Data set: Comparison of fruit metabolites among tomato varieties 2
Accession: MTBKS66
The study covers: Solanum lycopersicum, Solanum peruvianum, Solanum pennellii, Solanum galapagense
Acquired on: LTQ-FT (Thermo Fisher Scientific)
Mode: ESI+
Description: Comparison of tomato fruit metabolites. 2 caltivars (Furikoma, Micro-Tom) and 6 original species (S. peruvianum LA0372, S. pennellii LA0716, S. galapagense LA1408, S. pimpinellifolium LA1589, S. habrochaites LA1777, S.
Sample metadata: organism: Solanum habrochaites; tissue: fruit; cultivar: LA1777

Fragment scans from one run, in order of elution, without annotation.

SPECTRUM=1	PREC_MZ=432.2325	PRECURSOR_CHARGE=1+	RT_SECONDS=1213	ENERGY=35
m/z (Th) | I(rel)
----- | -----
417.2149 | 23
415.1157 | 39
414.3462 | 239
386.2433 | 28
302.7376 | 61
273.1974 | 262
268.9963 | 25
268.2135 | 999
255.1498 | 56
250.1169 | 25
165.1139 | 104
159.0388 | 21
135.1241 | 41
124.1003 | 25

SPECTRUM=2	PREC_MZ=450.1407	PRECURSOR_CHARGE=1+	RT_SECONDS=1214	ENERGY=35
m/z (Th) | I(rel)
----- | -----
432.1068 | 49
268.0927 | 999
250.1610 | 251

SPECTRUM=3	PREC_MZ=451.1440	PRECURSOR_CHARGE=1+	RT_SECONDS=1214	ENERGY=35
m/z (Th) | I(rel)
----- | -----
433.1909 | 125
269.2001 | 999
268.1570 | 819
251.0800 | 282
250.0914 | 230
233.0202 | 21

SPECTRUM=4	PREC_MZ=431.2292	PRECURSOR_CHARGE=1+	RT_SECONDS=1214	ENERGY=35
m/z (Th) | I(rel)
----- | -----
422.1536 | 112
413.6589 | 423
412.9547 | 999
401.0585 | 76
387.4288 | 79
383.3626 | 78
374.1794 | 97
366.1339 | 135
363.6803 | 134
353.2797 | 110
349.0371 | 219
343.1820 | 188
335.2806 | 159
332.8864 | 206
293.0891 | 118
278.1830 | 224
271.2798 | 215
255.2816 | 274
236.9618 | 121
215.2343 | 82
213.2464 | 160
139.1436 | 101

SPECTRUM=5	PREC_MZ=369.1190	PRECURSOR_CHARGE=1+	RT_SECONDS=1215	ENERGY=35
m/z (Th) | I(rel)
----- | -----
177.1532 | 999
145.0002 | 69

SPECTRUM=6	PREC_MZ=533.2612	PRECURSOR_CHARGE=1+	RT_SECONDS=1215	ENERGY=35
m/z (Th) | I(rel)
----- | -----
516.8578 | 49
514.9667 | 480
510.7704 | 36
497.4245 | 203
484.3687 | 36
474.7217 | 50
473.6931 | 50
466.8166 | 39
466.2045 | 76
454.6833 | 76
451.7747 | 81
443.0191 | 63
387.1300 | 51
371.2531 | 999
370.2693 | 255
353.2346 | 51
352.3948 | 40
340.4155 | 113
327.2781 | 73
323.1561 | 88
312.2749 | 46
303.8308 | 45

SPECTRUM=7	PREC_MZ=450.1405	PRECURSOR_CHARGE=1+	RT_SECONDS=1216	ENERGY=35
m/z (Th) | I(rel)
----- | -----
432.2221 | 59
268.0924 | 999
250.0948 | 282

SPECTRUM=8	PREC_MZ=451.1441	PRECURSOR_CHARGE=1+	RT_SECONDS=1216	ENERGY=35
m/z (Th) | I(rel)
----- | -----
433.0830 | 101
269.1531 | 999
268.0658 | 727
251.0756 | 281
250.0971 | 214

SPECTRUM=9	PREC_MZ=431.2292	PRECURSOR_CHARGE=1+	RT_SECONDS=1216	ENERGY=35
m/z (Th) | I(rel)
----- | -----
422.1775 | 179
413.4008 | 529
408.3521 | 235
395.1407 | 286
394.1396 | 162
388.3194 | 244
377.2672 | 189
371.2126 | 141
367.0916 | 118
350.3369 | 150
340.2661 | 94
335.0224 | 240
331.2000 | 105
296.8631 | 100
271.8825 | 265
271.2446 | 575
269.1624 | 148
255.1630 | 999
254.1603 | 108
212.2613 | 122
163.1073 | 270
158.0179 | 94

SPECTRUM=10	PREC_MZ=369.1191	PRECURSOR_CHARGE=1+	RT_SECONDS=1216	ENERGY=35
m/z (Th) | I(rel)
----- | -----
359.9252 | 26
177.0591 | 999
145.0390 | 65
117.0578 | 20

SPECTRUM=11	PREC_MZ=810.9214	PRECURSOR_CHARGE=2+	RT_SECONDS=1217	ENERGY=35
m/z (Th) | I(rel)
----- | -----
1222.6031 | 58
1221.4788 | 68
1165.5022 | 119
1164.4480 | 171
1066.4434 | 37
1065.4404 | 101
995.4768 | 27
994.3427 | 48
801.5211 | 30
794.0759 | 48
793.1300 | 61
788.6186 | 85
787.8530 | 112
737.3702 | 104
736.5402 | 999
727.6813 | 56
723.1691 | 52
722.3255 | 79
680.8737 | 86
679.9952 | 488
666.4565 | 62
665.8514 | 94

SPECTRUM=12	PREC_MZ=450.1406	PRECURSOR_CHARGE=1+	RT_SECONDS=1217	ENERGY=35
m/z (Th) | I(rel)
----- | -----
432.2422 | 59
268.0766 | 999
250.1366 | 256

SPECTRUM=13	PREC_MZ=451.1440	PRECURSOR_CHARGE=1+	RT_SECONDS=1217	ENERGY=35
m/z (Th) | I(rel)
----- | -----
433.1314 | 120
269.0869 | 999
268.1055 | 728
251.1646 | 281
250.0586 | 250
233.1306 | 26

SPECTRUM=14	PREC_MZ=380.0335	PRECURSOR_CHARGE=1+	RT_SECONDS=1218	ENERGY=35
m/z (Th) | I(rel)
----- | -----
311.9828 | 999

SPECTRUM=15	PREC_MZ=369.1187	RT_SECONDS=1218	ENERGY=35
m/z (Th) | I(rel)
----- | -----
351.2047 | 31
177.0597 | 999
145.0371 | 65

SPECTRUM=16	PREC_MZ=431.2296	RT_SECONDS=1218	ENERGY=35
m/z (Th) | I(rel)
----- | -----
414.2364 | 280
413.2978 | 961
395.4101 | 276
385.4621 | 221
384.6849 | 120
383.7892 | 75
377.1904 | 115
369.4194 | 111
368.3737 | 147
367.2069 | 102
297.2555 | 83
278.9229 | 149
272.2657 | 999
271.1833 | 910
255.1897 | 436
254.2478 | 811
253.2462 | 335
237.0818 | 139
181.1758 | 68
163.1643 | 384
158.1924 | 146
139.1533 | 104

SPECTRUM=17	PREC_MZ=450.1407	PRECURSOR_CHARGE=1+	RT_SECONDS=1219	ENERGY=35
m/z (Th) | I(rel)
----- | -----
432.0642 | 73
268.1015 | 999
250.0894 | 295

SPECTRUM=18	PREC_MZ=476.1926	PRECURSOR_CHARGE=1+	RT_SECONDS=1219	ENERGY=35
m/z (Th) | I(rel)
----- | -----
467.0522 | 35
459.4338 | 26
458.4762 | 42
431.5258 | 25
415.3068 | 24
364.2085 | 21
356.1479 | 62
314.1808 | 999
251.1037 | 41
177.1817 | 178

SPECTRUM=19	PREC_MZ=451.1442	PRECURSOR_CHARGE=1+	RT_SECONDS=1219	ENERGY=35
m/z (Th) | I(rel)
----- | -----
433.0560 | 135
289.2661 | 62
269.1124 | 999
268.0736 | 747
251.1382 | 345
250.0564 | 251

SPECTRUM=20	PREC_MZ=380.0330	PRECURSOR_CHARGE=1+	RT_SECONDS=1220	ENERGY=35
m/z (Th) | I(rel)
----- | -----
311.9319 | 999

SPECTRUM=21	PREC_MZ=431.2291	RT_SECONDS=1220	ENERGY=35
m/z (Th) | I(rel)
----- | -----
422.3847 | 81
414.2408 | 94
413.3737 | 999
412.3847 | 236
395.1424 | 346
377.1323 | 141
375.9623 | 82
353.2437 | 107
350.2810 | 162
297.2017 | 124
279.2572 | 97
272.3336 | 742
271.2225 | 786
255.0330 | 398
254.2356 | 907
253.2115 | 881
242.1347 | 88
237.0608 | 143
211.1327 | 164
198.1229 | 80
163.1252 | 369
142.1487 | 99

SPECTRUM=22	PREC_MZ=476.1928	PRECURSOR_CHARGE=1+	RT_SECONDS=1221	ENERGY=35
m/z (Th) | I(rel)
----- | -----
459.3103 | 33
458.1384 | 44
356.2580 | 30
314.1429 | 999
177.1068 | 153

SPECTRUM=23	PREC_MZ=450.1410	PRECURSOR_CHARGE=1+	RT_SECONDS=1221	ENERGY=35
m/z (Th) | I(rel)
----- | -----
432.0879 | 68
268.0796 | 999
250.0920 | 307

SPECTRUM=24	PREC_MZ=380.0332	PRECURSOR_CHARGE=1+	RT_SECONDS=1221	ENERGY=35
m/z (Th) | I(rel)
----- | -----
311.9349 | 999

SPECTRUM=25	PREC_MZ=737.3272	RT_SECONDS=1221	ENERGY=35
m/z (Th) | I(rel)
----- | -----
723.2155 | 83
720.4124 | 452
719.3300 | 999
705.4348 | 153
693.3616 | 51
680.8403 | 146
680.2111 | 67
679.3734 | 75
666.9185 | 55
658.4079 | 55
615.3192 | 50
604.2805 | 65
575.1640 | 198
545.4975 | 91
509.1200 | 58
503.7100 | 51
471.1661 | 50
470.2608 | 53
411.4601 | 70
383.4564 | 49
320.1194 | 66
252.2125 | 92

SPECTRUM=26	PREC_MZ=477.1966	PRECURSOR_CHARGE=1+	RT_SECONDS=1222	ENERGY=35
m/z (Th) | I(rel)
----- | -----
467.9242 | 24
461.4717 | 33
460.3506 | 26
459.2391 | 81
458.4993 | 36
445.0428 | 22
441.3181 | 40
440.6972 | 22
423.2898 | 29
396.9617 | 22
396.0639 | 64
382.1446 | 24
381.1956 | 36
360.3507 | 23
348.1829 | 53
329.2564 | 22
328.3129 | 23
315.2300 | 999
314.2092 | 390
293.2670 | 24
177.9739 | 77
177.1287 | 94

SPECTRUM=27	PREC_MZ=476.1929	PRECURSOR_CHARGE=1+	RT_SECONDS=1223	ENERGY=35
m/z (Th) | I(rel)
----- | -----
459.3726 | 22
458.3545 | 28
314.2569 | 999
177.1858 | 131

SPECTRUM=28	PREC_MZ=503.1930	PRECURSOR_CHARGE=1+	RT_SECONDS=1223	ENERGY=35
m/z (Th) | I(rel)
----- | -----
488.2402 | 43
485.0099 | 73
341.0757 | 217
323.1592 | 999
311.2050 | 470
291.0985 | 124
279.1143 | 22
217.1365 | 46
187.1654 | 28
179.1634 | 29
175.1144 | 98
161.1268 | 107

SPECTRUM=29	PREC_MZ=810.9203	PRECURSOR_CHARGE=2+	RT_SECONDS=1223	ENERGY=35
m/z (Th) | I(rel)
----- | -----
1222.5339 | 81
1221.5767 | 119
1165.5300 | 188
1164.4875 | 353
1066.4158 | 68
1065.4185 | 128
995.4954 | 54
994.4521 | 73
793.5305 | 154
792.7303 | 56
788.0391 | 361
736.9482 | 875
736.2921 | 999
728.5078 | 50
727.7261 | 75
723.0158 | 112
722.3698 | 135
680.4474 | 479
679.7830 | 520
666.3954 | 146
665.7667 | 108
555.4020 | 32

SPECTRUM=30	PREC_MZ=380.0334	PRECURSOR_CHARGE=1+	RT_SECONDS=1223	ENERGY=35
m/z (Th) | I(rel)
----- | -----
311.9196 | 999

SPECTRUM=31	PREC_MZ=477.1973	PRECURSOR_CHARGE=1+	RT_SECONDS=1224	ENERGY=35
m/z (Th) | I(rel)
----- | -----
461.0426 | 52
460.3045 | 84
459.2321 | 167
455.3040 | 34
451.8741 | 26
444.8639 | 45
441.1822 | 35
435.0002 | 23
428.8755 | 24
410.1996 | 52
396.3001 | 27
387.2388 | 25
382.3873 | 24
365.1993 | 26
362.1432 | 34
361.2152 | 23
357.3878 | 35
315.1533 | 999
314.1693 | 415
293.2502 | 61
178.0764 | 54
177.1329 | 133

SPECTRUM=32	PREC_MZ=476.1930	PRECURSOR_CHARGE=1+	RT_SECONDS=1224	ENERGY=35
m/z (Th) | I(rel)
----- | -----
459.3170 | 57
458.4671 | 36
356.3022 | 37
314.1517 | 999
177.0424 | 110
145.1311 | 20

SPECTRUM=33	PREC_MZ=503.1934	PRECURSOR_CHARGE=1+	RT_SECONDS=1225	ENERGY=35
m/z (Th) | I(rel)
----- | -----
488.3361 | 56
484.9676 | 66
341.0627 | 218
323.1242 | 999
311.1483 | 418
291.2258 | 112
279.2172 | 37
217.1367 | 31
187.1864 | 33
179.1730 | 39
175.1230 | 108
161.0783 | 95

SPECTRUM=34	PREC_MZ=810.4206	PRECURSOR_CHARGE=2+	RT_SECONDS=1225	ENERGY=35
m/z (Th) | I(rel)
----- | -----
1222.4889 | 43
1221.4380 | 70
1166.5836 | 21
1165.5715 | 94
1164.5573 | 170
1066.5150 | 35
1065.4343 | 74
994.3425 | 43
801.7073 | 23
794.0092 | 31
793.1529 | 65
788.1284 | 188
737.3901 | 109
736.5504 | 999
728.5030 | 24
727.6798 | 35
722.5839 | 110
680.9022 | 56
680.0624 | 526
666.0300 | 118
308.3224 | 27

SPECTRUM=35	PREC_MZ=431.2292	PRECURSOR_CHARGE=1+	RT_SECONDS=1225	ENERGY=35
m/z (Th) | I(rel)
----- | -----
422.1429 | 64
414.2848 | 122
413.3528 | 999
412.3395 | 264
402.2972 | 27
395.3017 | 126
385.3212 | 75
382.9328 | 37
371.2178 | 34
349.0089 | 28
335.1243 | 27
329.0906 | 46
311.1318 | 54
273.1025 | 61
271.1680 | 28
269.3386 | 55
254.9839 | 141
253.2583 | 36
233.0728 | 57
215.0180 | 44
177.0991 | 45
162.1988 | 38

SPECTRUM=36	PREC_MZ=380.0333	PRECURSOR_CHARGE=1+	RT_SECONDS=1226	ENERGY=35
m/z (Th) | I(rel)
----- | -----
311.9255 | 999

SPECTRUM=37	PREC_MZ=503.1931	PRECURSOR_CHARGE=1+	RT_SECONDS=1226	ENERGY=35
m/z (Th) | I(rel)
----- | -----
488.3192 | 63
485.0083 | 82
341.1857 | 151
323.1451 | 999
311.1544 | 438
291.2126 | 113
279.1625 | 40
217.0784 | 31
186.9899 | 36
179.1791 | 33
175.0984 | 81
161.1712 | 83

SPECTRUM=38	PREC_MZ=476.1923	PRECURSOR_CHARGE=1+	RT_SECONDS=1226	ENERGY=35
m/z (Th) | I(rel)
----- | -----
467.7420 | 27
459.2018 | 49
458.1795 | 48
432.0288 | 24
416.3900 | 26
415.3263 | 38
356.2611 | 43
314.1465 | 999
278.2021 | 23
250.7852 | 21
233.2640 | 44
177.1210 | 152
144.9372 | 24

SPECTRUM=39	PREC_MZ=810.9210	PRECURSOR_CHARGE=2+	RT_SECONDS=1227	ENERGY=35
m/z (Th) | I(rel)
----- | -----
1222.5769 | 89
1221.4769 | 150
1166.5281 | 57
1165.5391 | 151
1164.5082 | 391
1066.5081 | 63
1065.3398 | 188
995.4922 | 41
994.4886 | 67
801.8582 | 60
793.1933 | 178
789.0018 | 71
788.0789 | 309
736.9832 | 982
736.2549 | 999
728.4957 | 52
727.7305 | 119
722.7065 | 205
680.9122 | 119
680.0612 | 943
666.7858 | 81
665.9343 | 234

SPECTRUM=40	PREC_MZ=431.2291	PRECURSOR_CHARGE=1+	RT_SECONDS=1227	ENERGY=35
m/z (Th) | I(rel)
----- | -----
421.7888 | 150
415.3453 | 80
414.0351 | 55
413.3018 | 999
412.4471 | 288
401.1169 | 101
395.4809 | 61
394.4252 | 41
376.9952 | 80
367.0026 | 87
311.1014 | 145
302.2441 | 45
284.9023 | 43
284.1202 | 81
274.3112 | 64
268.9823 | 203
253.2798 | 99
251.1056 | 138
239.1810 | 45
237.0036 | 49
233.1382 | 128
180.8371 | 61

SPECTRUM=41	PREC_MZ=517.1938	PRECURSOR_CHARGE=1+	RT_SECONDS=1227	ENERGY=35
m/z (Th) | I(rel)
----- | -----
507.3130 | 155
500.1810 | 100
499.0593 | 999
498.0207 | 231
485.5922 | 93
481.3066 | 148
469.2806 | 103
463.1619 | 105
412.1372 | 146
386.2926 | 159
385.1061 | 695
355.1144 | 516
354.1372 | 601
337.1597 | 176
335.1446 | 378
316.9749 | 412
299.0515 | 976
290.9653 | 102
281.1751 | 548
275.2689 | 98
236.2934 | 411
184.1517 | 169

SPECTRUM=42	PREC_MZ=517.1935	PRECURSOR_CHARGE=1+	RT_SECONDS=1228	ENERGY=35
m/z (Th) | I(rel)
----- | -----
508.7186 | 117
507.8893 | 227
499.1431 | 999
498.1475 | 203
481.0399 | 160
463.1409 | 65
435.9697 | 90
385.0739 | 507
355.1297 | 227
354.1021 | 443
337.2076 | 240
334.8077 | 670
317.0412 | 250
299.1084 | 790
281.0881 | 520
275.0697 | 101
273.2066 | 107
264.1961 | 91
251.0955 | 79
249.0796 | 174
237.1212 | 119
236.1357 | 350

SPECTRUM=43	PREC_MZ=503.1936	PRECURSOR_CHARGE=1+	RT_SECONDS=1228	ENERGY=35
m/z (Th) | I(rel)
----- | -----
493.9304 | 20
488.2224 | 151
485.1793 | 108
458.2833 | 25
351.2859 | 44
341.0312 | 252
323.1653 | 999
311.1166 | 441
295.2019 | 30
291.2258 | 101
279.1454 | 30
217.0807 | 40
187.1324 | 38
179.2114 | 35
175.0346 | 113
161.0455 | 111

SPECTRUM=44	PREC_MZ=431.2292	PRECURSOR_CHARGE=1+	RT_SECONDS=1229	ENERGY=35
m/z (Th) | I(rel)
----- | -----
422.1068 | 202
420.7890 | 188
413.3092 | 999
412.2712 | 307
395.3871 | 144
394.4406 | 107
365.3751 | 195
350.2529 | 113
328.1753 | 94
311.2402 | 354
297.1689 | 82
287.0709 | 255
274.2689 | 367
273.2278 | 236
269.1307 | 732
251.1861 | 365
250.2454 | 113
215.0678 | 87
213.2623 | 110
211.1676 | 85
183.0630 | 84
147.1947 | 102

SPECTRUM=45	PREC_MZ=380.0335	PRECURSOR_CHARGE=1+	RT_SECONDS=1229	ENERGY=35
m/z (Th) | I(rel)
----- | -----
311.9090 | 999

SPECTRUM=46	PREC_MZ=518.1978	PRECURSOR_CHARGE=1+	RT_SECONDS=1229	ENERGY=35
m/z (Th) | I(rel)
----- | -----
510.2892 | 195
509.0225 | 287
501.8805 | 194
500.1860 | 999
478.0929 | 211
477.1141 | 195
472.3326 | 336
444.4373 | 392
430.4333 | 280
428.0367 | 427
421.6609 | 328
420.3865 | 526
415.8723 | 282
387.1085 | 195
371.2241 | 176
359.3065 | 204
356.2178 | 973
338.1044 | 213
335.7969 | 391
308.3528 | 186
282.0729 | 324
203.0391 | 200

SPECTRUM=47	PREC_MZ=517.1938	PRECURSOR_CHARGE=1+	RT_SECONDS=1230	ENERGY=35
m/z (Th) | I(rel)
----- | -----
500.4892 | 152
499.1920 | 910
498.3892 | 404
481.0861 | 245
473.2522 | 131
463.1542 | 237
391.3827 | 117
385.0718 | 420
384.3921 | 140
357.2426 | 241
355.1667 | 430
354.1552 | 593
342.1319 | 133
337.2124 | 351
324.8783 | 145
317.1088 | 300
307.2917 | 135
299.0114 | 999
281.1038 | 651
275.2475 | 173
236.2203 | 756
235.2083 | 151

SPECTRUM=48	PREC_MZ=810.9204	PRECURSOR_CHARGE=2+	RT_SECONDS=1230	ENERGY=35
m/z (Th) | I(rel)
----- | -----
1222.4971 | 50
1221.4998 | 64
1165.5112 | 79
1164.4600 | 165
1066.4565 | 42
1065.3636 | 69
994.4673 | 46
801.5381 | 27
793.5379 | 80
792.7632 | 30
788.3887 | 73
787.7787 | 82
737.4703 | 66
736.5484 | 999
727.6264 | 50
722.5507 | 117
680.9353 | 32
680.0268 | 508
666.4558 | 58
665.7866 | 70
456.2023 | 25
308.2828 | 28

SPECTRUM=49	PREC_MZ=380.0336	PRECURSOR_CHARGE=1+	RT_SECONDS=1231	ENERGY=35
m/z (Th) | I(rel)
----- | -----
311.9358 | 999

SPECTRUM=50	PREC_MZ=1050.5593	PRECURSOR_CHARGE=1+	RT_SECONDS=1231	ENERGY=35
m/z (Th) | I(rel)
----- | -----
1032.4799 | 999
1014.4905 | 87
918.5186 | 207
900.5780 | 59
888.4003 | 70
756.3723 | 135
726.5063 | 23
594.3432 | 220
576.5182 | 104
558.4258 | 46
510.5641 | 25
432.4676 | 319
414.4650 | 142

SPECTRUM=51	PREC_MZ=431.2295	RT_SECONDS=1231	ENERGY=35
m/z (Th) | I(rel)
----- | -----
422.3338 | 683
421.4738 | 418
420.3643 | 366
413.4082 | 531
408.8480 | 196
396.4846 | 266
395.1924 | 401
366.9179 | 413
343.2391 | 357
335.1127 | 288
333.1631 | 293
317.6825 | 342
311.0474 | 296
297.1929 | 158
274.2442 | 225
273.2363 | 999
269.2747 | 964
255.1454 | 588
251.1587 | 288
215.0635 | 200
211.1305 | 355
193.0070 | 159

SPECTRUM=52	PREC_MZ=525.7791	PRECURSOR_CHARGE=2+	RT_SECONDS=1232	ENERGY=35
m/z (Th) | I(rel)
----- | -----
722.3685 | 97
721.3387 | 999
641.2896 | 87
587.3937 | 95
509.3460 | 238
508.2633 | 281
507.1895 | 512
489.9444 | 86
482.2737 | 74
481.2498 | 464
465.3616 | 76
444.5325 | 172
438.4541 | 96
437.5050 | 83
421.5262 | 122
388.3292 | 79
368.5473 | 129
363.7797 | 95
363.0278 | 98
351.5000 | 108
329.0776 | 95
277.0680 | 164

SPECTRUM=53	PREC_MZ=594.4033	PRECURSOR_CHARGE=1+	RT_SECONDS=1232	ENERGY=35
m/z (Th) | I(rel)
----- | -----
577.3431 | 24
576.3900 | 611
559.3190 | 25
558.4411 | 21
548.4236 | 47
435.1971 | 229
414.3280 | 30
397.2703 | 32
388.3604 | 44
386.4437 | 72
370.4580 | 26
369.3616 | 27
368.3840 | 33
351.3707 | 94
273.2706 | 218
257.2599 | 35
255.2137 | 999
213.2153 | 25
199.2024 | 26

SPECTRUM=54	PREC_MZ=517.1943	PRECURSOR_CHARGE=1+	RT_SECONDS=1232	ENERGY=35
m/z (Th) | I(rel)
----- | -----
508.6163 | 138
508.0119 | 126
500.2832 | 257
499.3248 | 519
486.7176 | 183
481.2847 | 195
443.3387 | 113
426.9308 | 179
396.3760 | 129
385.6899 | 154
374.8767 | 185
355.1210 | 431
337.1281 | 999
335.1287 | 264
326.9749 | 400
308.3622 | 131
281.0349 | 163
251.0909 | 168
237.1255 | 249
236.2572 | 516
200.9877 | 120
163.0512 | 130

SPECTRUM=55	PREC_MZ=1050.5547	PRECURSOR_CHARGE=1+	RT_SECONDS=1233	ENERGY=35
m/z (Th) | I(rel)
----- | -----
1032.4500 | 999
1014.4698 | 69
918.5387 | 201
900.4730 | 40
888.4578 | 105
870.4189 | 31
756.3783 | 175
726.4587 | 36
594.4120 | 382
576.4496 | 93
558.3777 | 123
540.3507 | 45
528.4668 | 32
510.4680 | 89
432.4326 | 799
414.4594 | 136
396.2294 | 34

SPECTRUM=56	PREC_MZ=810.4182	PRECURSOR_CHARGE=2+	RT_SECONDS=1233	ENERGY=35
m/z (Th) | I(rel)
----- | -----
1222.6392 | 87
1221.5287 | 132
1166.4175 | 46
1165.4928 | 150
1164.4778 | 296
1066.3977 | 78
1065.3718 | 143
994.4404 | 62
801.6086 | 55
793.8703 | 53
793.1459 | 115
788.0921 | 356
736.9518 | 922
736.2979 | 999
728.0947 | 91
723.0833 | 104
722.3298 | 158
680.4688 | 462
679.8124 | 442
666.0540 | 246
456.1484 | 54
439.1990 | 44

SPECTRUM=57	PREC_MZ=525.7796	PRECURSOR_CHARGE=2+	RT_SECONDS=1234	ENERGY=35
m/z (Th) | I(rel)
----- | -----
721.9721 | 709
721.1805 | 999
705.8846 | 74
674.5153 | 111
545.2663 | 81
516.2591 | 71
509.1985 | 68
508.2958 | 283
507.3751 | 183
506.6738 | 110
481.4429 | 369
479.9681 | 67
475.3734 | 135
471.4891 | 90
465.9412 | 87
438.3481 | 153
421.1485 | 113
368.5056 | 91
338.2500 | 258
329.1165 | 92
308.1602 | 185
289.0472 | 85

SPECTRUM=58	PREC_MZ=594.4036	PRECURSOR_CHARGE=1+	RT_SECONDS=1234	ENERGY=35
m/z (Th) | I(rel)
----- | -----
576.3444 | 312
559.3348 | 29
548.4073 | 57
435.2303 | 195
414.3865 | 41
397.2273 | 33
388.4380 | 42
386.3515 | 70
370.3279 | 21
369.4378 | 22
368.3071 | 21
273.1900 | 218
257.1089 | 21
255.2755 | 999
173.2212 | 36

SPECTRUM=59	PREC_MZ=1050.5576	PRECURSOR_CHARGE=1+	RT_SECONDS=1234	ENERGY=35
m/z (Th) | I(rel)
----- | -----
1032.4556 | 964
1014.3986 | 66
918.5291 | 245
900.4542 | 69
888.3225 | 166
870.3799 | 31
756.4521 | 193
738.4484 | 45
726.3983 | 68
720.2941 | 24
594.4675 | 693
576.5031 | 129
558.2626 | 142
540.4116 | 86
528.3419 | 63
510.4841 | 197
498.3481 | 21
474.4011 | 36
432.2971 | 999
414.4028 | 174
396.3785 | 35

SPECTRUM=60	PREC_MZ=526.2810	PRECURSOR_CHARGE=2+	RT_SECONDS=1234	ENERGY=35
m/z (Th) | I(rel)
----- | -----
721.7300 | 79
517.1046 | 107
510.2043 | 112
509.4959 | 130
508.3687 | 230
490.4253 | 86
482.3790 | 174
481.3959 | 999
480.0539 | 120
471.5787 | 216
465.8851 | 171
456.3956 | 224
438.9386 | 112
432.5045 | 70
429.5491 | 179
397.2722 | 112
368.5567 | 72
364.6299 | 101
364.0283 | 206
306.0777 | 177
295.8419 | 85
274.1395 | 93
